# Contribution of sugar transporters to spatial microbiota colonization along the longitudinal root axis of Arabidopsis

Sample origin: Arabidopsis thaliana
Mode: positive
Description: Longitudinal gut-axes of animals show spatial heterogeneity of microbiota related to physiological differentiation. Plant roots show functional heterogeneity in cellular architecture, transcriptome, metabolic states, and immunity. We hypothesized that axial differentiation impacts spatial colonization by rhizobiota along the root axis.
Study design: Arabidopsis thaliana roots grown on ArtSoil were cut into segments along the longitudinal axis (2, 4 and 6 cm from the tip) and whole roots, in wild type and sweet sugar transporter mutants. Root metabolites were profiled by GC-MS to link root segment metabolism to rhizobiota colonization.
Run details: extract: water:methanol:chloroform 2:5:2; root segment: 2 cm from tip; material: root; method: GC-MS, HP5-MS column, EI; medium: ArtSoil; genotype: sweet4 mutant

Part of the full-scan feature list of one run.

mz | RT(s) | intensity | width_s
175.0 | 427 | 2.0e4 | 1
71.1 | 427 | 1.8e4 | 2
99.1 | 427 | 1.1e4 | 2
147.1 | 427 | 3.1e6 | 1
220.1 | 427 | 7.8e5 | 1
235.1 | 427 | 7.4e5 | 1
146.1 | 427 | 4.4e5 | 1
160.0 | 427 | 2.8e5 | 1
131.0 | 427 | 1.9e5 | 1
103.0 | 427 | 1.6e5 | 1
205.1 | 427 | 1.4e5 | 1
190.1 | 427 | 1.3e5 | 1
174.0 | 427 | 8.8e4 | 1
117.0 | 427 | 6.9e4 | 1
119.0 | 427 | 6.0e4 | 1
163.0 | 427 | 5.6e4 | 1
66.0 | 427 | 3.8e4 | 2
118.0 | 427 | 2.6e4 | 2
144.0 | 427 | 1.7e4 | 1
188.0 | 427 | 1.3e4 | 1
158.0 | 427 | 1.2e4 | 2
155.0 | 429 | 5.4e4 | 1
267.0 | 429 | 3.6e4 | 1
355.1 | 429 | 4.3e4 | 1
71.1 | 432 | 2.3e4 | 2
86.1 | 436 | 1.3e4 | 1
187.1 | 443 | 1.5e4 | 1
180.1 | 448 | 3.5e4 | 1
281.0 | 451 | 1.2e5 | 1
369.1 | 451 | 4.5e4 | 1
207.0 | 451 | 1.5e4 | 2
265.0 | 451 | 1.3e4 | 1
241.0 | 453 | 2.6e4 | 1
132.1 | 460 | 1.8e5 | 1
73.1 | 460 | 1.5e5 | 2
89.0 | 460 | 2.6e4 | 1
211.0 | 461 | 1.6e4 | 1
71.1 | 464 | 6.8e4 | 1
85.1 | 464 | 4.4e4 | 1
70.1 | 464 | 1.6e4 | 2
126.0 | 464 | 1.5e4 | 2
228.1 | 475 | 2.4e5 | 1
73.1 | 475 | 2.0e5 | 2
184.0 | 475 | 1.1e5 | 1
134.0 | 475 | 8.7e4 | 2
110.0 | 475 | 6.6e4 | 1
281.1 | 478 | 3.2e4 | 2
117.0 | 478 | 1.2e4 | 2
144.1 | 479 | 6.8e4 | 1
218.1 | 479 | 1.5e4 | 1
169.0 | 482 | 1.6e4 | 1
169.0 | 484 | 1.6e4 | 2
281.0 | 490 | 9.9e4 | 1
369.1 | 490 | 3.0e4 | 2
207.0 | 490 | 1.3e4 | 2
189.1 | 490 | 6.7e4 | 1
146.1 | 490 | 1.2e4 | 1
74.1 | 490 | 1.1e4 | 2
171.1 | 490 | 8.5e4 | 2
99.0 | 490 | 1.9e4 | 2
73.1 | 496 | 9.7e4 | 2
117.1 | 496 | 4.5e4 | 1
116.1 | 496 | 2.0e4 | 1
180.0 | 496 | 1.3e4 | 2
103.0 | 496 | 1.1e4 | 2
131.1 | 497 | 6.1e4 | 2
179.0 | 499 | 7.1e4 | 1
105.0 | 499 | 3.7e4 | 1
135.0 | 499 | 3.6e4 | 1
110.0 | 500 | 2.1e4 | 1
336.0 | 500 | 1.1e4 | 1
175.1 | 505 | 2.0e5 | 1
190.1 | 505 | 3.6e4 | 1
201.1 | 508 | 2.7e4 | 1
117.0 | 508 | 1.8e4 | 2
131.1 | 510 | 3.1e4 | 2
84.1 | 511 | 2.5e4 | 1
174.1 | 514 | 1.3e5 | 1
100.0 | 514 | 1.6e4 | 1
86.0 | 514 | 1.3e4 | 2
158.1 | 517 | 2.5e4 | 2
71.1 | 518 | 2.0e4 | 2
85.1 | 518 | 1.5e4 | 2
218.1 | 519 | 2.4e4 | 1
87.0 | 519 | 1.6e4 | 2
73.1 | 519 | 1.5e6 | 2
147.1 | 519 | 4.4e5 | 2
133.0 | 519 | 3.7e5 | 1
193.0 | 519 | 3.4e5 | 1
205.1 | 519 | 1.5e5 | 2
135.0 | 519 | 1.4e5 | 1
131.0 | 519 | 1.1e5 | 2
151.0 | 519 | 7.7e4 | 1
227.0 | 519 | 7.6e4 | 1
221.1 | 519 | 6.8e4 | 1
117.0 | 519 | 6.4e4 | 2
115.0 | 519 | 5.8e4 | 1
77.0 | 519 | 5.6e4 | 3
103.0 | 519 | 5.5e4 | 2
119.0 | 519 | 5.2e4 | 1
181.0 | 519 | 4.7e4 | 1
137.0 | 519 | 4.2e4 | 1
177.0 | 519 | 4.1e4 | 1
121.0 | 519 | 3.4e4 | 1
253.0 | 519 | 3.1e4 | 1
105.0 | 519 | 2.6e4 | 2
132.1 | 519 | 2.2e4 | 2
162.9 | 519 | 2.0e4 | 1
61.0 | 519 | 1.5e4 | 2
299.1 | 519 | 8.4e6 | 2
314.1 | 519 | 2.0e6 | 1
283.0 | 519 | 6.0e5 | 1
207.0 | 519 | 4.9e5 | 1
191.0 | 519 | 2.8e5 | 1
225.0 | 519 | 2.4e5 | 1
211.0 | 519 | 2.3e5 | 1
189.0 | 519 | 8.4e4 | 1
269.0 | 519 | 7.2e4 | 1
179.0 | 519 | 3.8e4 | 1
165.0 | 519 | 3.2e4 | 2
267.0 | 519 | 3.2e4 | 1
255.0 | 519 | 2.7e4 | 1
166.9 | 519 | 1.7e4 | 1
197.0 | 519 | 1.4e4 | 1
178.0 | 519 | 1.2e4 | 1
146.1 | 523 | 1.3e4 | 1
173.0 | 524 | 1.6e4 | 1
183.0 | 527 | 1.7e4 | 2
180.0 | 530 | 1.2e4 | 1
158.1 | 532 | 1.7e4 | 1
174.1 | 541 | 4.6e4 | 1
247.1 | 542 | 2.2e4 | 1
325.0 | 545 | 1.4e4 | 1
341.0 | 546 | 6.5e4 | 1
429.1 | 546 | 3.0e4 | 1
227.1 | 556 | 2.1e4 | 2
189.1 | 557 | 2.2e4 | 1
292.1 | 557 | 1.9e4 | 1
103.0 | 557 | 1.2e4 | 2
184.0 | 559 | 1.4e4 | 2
245.1 | 562 | 2.3e4 | 1
221.1 | 567 | 1.1e4 | 1
215.1 | 570 | 3.8e4 | 1
73.1 | 571 | 6.3e4 | 2
115.1 | 571 | 4.1e5 | 1
145.1 | 571 | 4.1e5 | 1
97.1 | 571 | 3.9e5 | 1
127.1 | 571 | 2.3e5 | 1
129.1 | 571 | 1.6e5 | 1
69.1 | 571 | 1.3e5 | 1
111.1 | 571 | 9.1e4 | 1
109.1 | 571 | 8.1e4 | 1
128.1 | 571 | 8.1e4 | 1
72.1 | 571 | 5.7e4 | 1
71.1 | 571 | 5.2e4 | 1
83.1 | 571 | 3.8e4 | 2
87.1 | 571 | 3.4e4 | 1
85.1 | 571 | 2.8e4 | 1
84.1 | 571 | 2.8e4 | 1
114.1 | 571 | 2.6e4 | 1
201.2 | 571 | 2.6e4 | 1
95.1 | 571 | 1.8e4 | 1
110.1 | 571 | 1.8e4 | 1
96.1 | 571 | 1.7e4 | 1
82.1 | 571 | 1.3e4 | 2
204.1 | 576 | 1.9e5 | 1
73.1 | 576 | 9.0e4 | 2
278.1 | 576 | 1.2e4 | 1
218.1 | 576 | 1.1e5 | 1
100.1 | 576 | 2.4e4 | 2
188.1 | 576 | 1.9e4 | 1
156.1 | 579 | 3.9e4 | 2
141.1 | 583 | 1.4e4 | 2
117.0 | 589 | 1.6e4 | 2
201.1 | 590 | 2.4e4 | 2
145.1 | 590 | 1.2e4 | 1
73.1 | 594 | 6.9e4 | 2
218.1 | 594 | 5.7e4 | 2
219.1 | 594 | 5.7e4 | 2
117.1 | 594 | 3.3e4 | 2
291.1 | 594 | 2.2e4 | 1
101.1 | 594 | 1.5e4 | 2
292.1 | 594 | 1.4e4 | 1
128.1 | 594 | 1.3e4 | 2
71.1 | 594 | 1.6e4 | 2
85.1 | 594 | 1.2e4 | 2
221.1 | 599 | 4.1e4 | 2
281.0 | 599 | 1.4e4 | 2
72.1 | 602 | 1.2e4 | 2
201.2 | 602 | 2.9e4 | 2
145.1 | 602 | 1.3e4 | 2
220.1 | 604 | 1.2e4 | 2
160.1 | 613 | 2.8e4 | 1
130.0 | 613 | 1.4e4 | 2
218.1 | 624 | 2.8e4 | 2
243.1 | 628 | 2.3e4 | 2
155.1 | 646 | 3.6e4 | 2
399.0 | 653 | 1.1e4 | 2
281.0 | 653 | 8.2e4 | 2
327.0 | 653 | 2.9e4 | 2
415.1 | 653 | 2.4e4 | 2
341.0 | 653 | 1.8e4 | 2
503.2 | 653 | 1.6e4 | 2
147.1 | 655 | 4.6e5 | 2
73.1 | 655 | 4.2e5 | 2
233.1 | 655 | 1.9e5 | 2
245.1 | 655 | 9.4e4 | 2
189.1 | 655 | 7.6e4 | 2
190.1 | 655 | 6.4e4 | 2
133.0 | 655 | 5.7e4 | 2
191.1 | 655 | 5.1e4 | 2
175.0 | 655 | 4.4e4 | 2
101.0 | 655 | 3.4e4 | 2
307.1 | 655 | 3.2e4 | 2
265.1 | 655 | 2.9e4 | 2
117.0 | 655 | 2.6e4 | 2
217.0 | 655 | 2.5e4 | 2
131.0 | 655 | 2.2e4 | 2
171.0 | 655 | 2.2e4 | 2
72.1 | 655 | 1.5e4 | 2
143.0 | 655 | 1.4e4 | 2
221.1 | 655 | 1.3e4 | 4
335.1 | 656 | 3.9e4 | 2
263.1 | 656 | 2.2e4 | 2
306.1 | 656 | 1.7e4 | 2
134.0 | 656 | 1.3e4 | 2
319.1 | 656 | 1.3e4 | 2
174.1 | 661 | 1.3e4 | 2
73.1 | 662 | 5.2e4 | 2
117.1 | 662 | 2.9e4 | 2
116.0 | 662 | 1.6e4 | 2
159.1 | 667 | 1.5e5 | 2
73.1 | 667 | 1.1e5 | 2
83.1 | 667 | 9.0e4 | 2
155.1 | 667 | 8.5e4 | 2
97.1 | 667 | 8.0e4 | 2
75.0 | 667 | 7.2e4 | 2
216.1 | 667 | 5.6e4 | 2
143.0 | 667 | 5.1e4 | 2
245.1 | 667 | 4.8e4 | 2
215.1 | 667 | 4.6e4 | 2
69.1 | 667 | 4.1e4 | 2
117.0 | 667 | 3.4e4 | 2
139.1 | 667 | 3.2e4 | 2
125.1 | 667 | 2.2e4 | 2
213.1 | 667 | 2.1e4 | 2
111.1 | 667 | 2.0e4 | 2
231.1 | 667 | 2.0e4 | 2
127.1 | 667 | 1.9e4 | 2
129.0 | 667 | 1.5e4 | 2
229.2 | 667 | 1.3e4 | 2
109.1 | 667 | 1.2e4 | 2
217.1 | 674 | 1.6e4 | 2
232.1 | 675 | 2.6e5 | 2
218.1 | 675 | 4.9e4 | 2
100.0 | 675 | 4.2e4 | 2
202.1 | 675 | 2.3e4 | 2
188.1 | 675 | 2.1e4 | 2
117.0 | 675 | 1.3e4 | 2
74.1 | 675 | 1.8e4 | 3
133.0 | 675 | 1.2e4 | 3
73.1 | 675 | 1.7e5 | 3
156.1 | 676 | 5.0e5 | 2
258.1 | 676 | 5.2e4 | 2
230.1 | 676 | 3.9e4 | 2
96.1 | 677 | 1.2e4 | 2
84.1 | 677 | 2.3e4 | 2
174.1 | 680 | 8.4e4 | 2
304.1 | 680 | 2.6e4 | 2
173.1 | 683 | 5.5e4 | 2
97.1 | 683 | 4.4e4 | 2
155.1 | 683 | 4.2e4 | 2
117.0 | 683 | 2.8e4 | 2
229.1 | 683 | 1.9e4 | 2
83.1 | 683 | 1.8e4 | 2
245.1 | 683 | 1.8e4 | 2
159.1 | 683 | 1.7e4 | 2
157.1 | 683 | 1.7e4 | 2
231.1 | 683 | 1.6e4 | 2
213.1 | 683 | 1.5e4 | 2
111.1 | 683 | 1.4e4 | 2
115.1 | 683 | 1.2e4 | 2
314.1 | 684 | 2.5e4 | 2
66.0 | 685 | 1.4e4 | 203
263.2 | 688 | 9.7e4 | 2
278.2 | 688 | 1.6e4 | 2
239.0 | 691 | 2.2e4 | 1
342.2 | 691 | 1.3e4 | 1
221.1 | 697 | 2.3e4 | 2
383.2 | 707 | 2.1e4 | 2
363.1 | 707 | 2.0e4 | 2
130.0 | 707 | 1.3e4 | 4
133.1 | 708 | 1.5e4 | 2
148.1 | 708 | 1.8e5 | 2
174.1 | 708 | 6.8e4 | 2
117.0 | 716 | 2.5e4 | 2
306.1 | 716 | 2.4e4 | 2
205.1 | 716 | 2.3e4 | 2
234.1 | 716 | 1.3e4 | 2
156.0 | 722 | 1.3e4 | 2
342.1 | 722 | 4.6e4 | 1
239.0 | 722 | 3.2e4 | 1
129.1 | 730 | 1.2e4 | 2
246.1 | 731 | 1.5e5 | 2
73.1 | 731 | 7.5e4 | 2
128.1 | 731 | 3.4e4 | 2
156.1 | 731 | 2.9e4 | 2
230.1 | 731 | 1.6e4 | 2
84.0 | 731 | 1.1e4 | 2
96.1 | 737 | 9.5e4 | 2
61.0 | 737 | 6.5e4 | 2
138.1 | 737 | 3.8e4 | 2
110.1 | 737 | 3.2e4 | 2
69.0 | 737 | 3.1e4 | 3
185.1 | 737 | 3.1e4 | 2
83.1 | 737 | 2.5e4 | 2
82.1 | 737 | 1.9e4 | 2
108.1 | 737 | 1.8e4 | 2
97.1 | 737 | 1.6e4 | 2
134.0 | 737 | 1.6e4 | 4
94.1 | 737 | 1.4e4 | 2
136.1 | 737 | 1.3e4 | 2
81.1 | 737 | 1.2e4 | 2
80.1 | 737 | 1.2e4 | 2
170.1 | 737 | 1.2e4 | 2
174.1 | 741 | 1.3e4 | 2
117.0 | 743 | 1.3e4 | 2
257.2 | 743 | 1.2e4 | 2
355.1 | 750 | 1.2e5 | 2
73.1 | 750 | 9.4e4 | 2
221.1 | 750 | 4.7e4 | 2
281.0 | 750 | 3.8e4 | 2
415.1 | 750 | 1.2e4 | 2
401.0 | 750 | 3.0e4 | 2
116.1 | 760 | 3.0e4 | 2
231.1 | 760 | 2.5e4 | 2
141.1 | 760 | 1.7e4 | 2
132.0 | 760 | 1.7e4 | 2
188.1 | 760 | 1.3e4 | 2
117.0 | 760 | 2.1e4 | 2
103.0 | 769 | 1.4e4 | 2
217.1 | 769 | 1.3e4 | 2
173.1 | 771 | 3.9e4 | 2
156.1 | 771 | 2.5e4 | 2
155.1 | 771 | 2.2e4 | 2
277.2 | 775 | 2.3e4 | 2
292.2 | 775 | 1.2e4 | 2
97.1 | 778 | 1.8e4 | 2
160.1 | 778 | 2.4e4 | 2
277.1 | 778 | 1.5e4 | 2
189.0 | 778 | 1.4e4 | 2
100.1 | 781 | 1.8e4 | 2
204.1 | 782 | 5.1e4 | 1
217.1 | 782 | 4.9e4 | 1
333.1 | 782 | 1.3e4 | 1
147.1 | 795 | 3.0e5 | 142
73.1 | 795 | 2.0e5 | 2
319.2 | 795 | 9.3e4 | 2
227.1 | 795 | 5.4e4 | 2
129.0 | 795 | 5.2e4 | 2
203.1 | 795 | 4.7e4 | 2
189.1 | 795 | 4.3e4 | 2
156.1 | 795 | 2.6e4 | 2
317.2 | 795 | 2.5e4 | 2
191.1 | 795 | 1.9e4 | 2
157.1 | 795 | 1.3e4 | 2
190.1 | 795 | 1.2e4 | 2
217.1 | 795 | 2.0e5 | 2
205.1 | 795 | 1.0e5 | 2
103.1 | 795 | 8.0e4 | 2
307.2 | 795 | 5.9e4 | 2
218.1 | 795 | 5.5e4 | 2
204.1 | 795 | 4.3e4 | 2
117.0 | 795 | 3.1e4 | 2
133.0 | 795 | 2.4e4 | 2
219.1 | 795 | 2.2e4 | 2
277.1 | 795 | 1.7e4 | 2
243.1 | 795 | 1.6e4 | 2
332.1 | 795 | 1.5e4 | 2
128.0 | 796 | 2.9e4 | 2
130.1 | 796 | 1.5e4 | 3
101.0 | 796 | 1.3e4 | 3
155.1 | 796 | 4.5e4 | 2
186.1 | 796 | 4.0e4 | 2
171.0 | 796 | 1.5e4 | 2
146.1 | 796 | 1.4e4 | 3
117.0 | 805 | 1.9e4 | 2
171.0 | 810 | 1.6e4 | 2
243.1 | 810 | 1.5e4 | 2
217.1 | 811 | 3.6e4 | 2
333.1 | 811 | 2.0e4 | 2
292.1 | 811 | 1.8e4 | 2
103.0 | 811 | 1.7e4 | 3
205.1 | 811 | 3.2e4 | 2
357.1 | 812 | 1.9e4 | 1
299.1 | 812 | 2.1e4 | 2
156.1 | 813 | 4.8e5 | 2
73.1 | 813 | 2.6e5 | 2
155.1 | 813 | 2.3e5 | 2
245.1 | 813 | 1.4e5 | 2
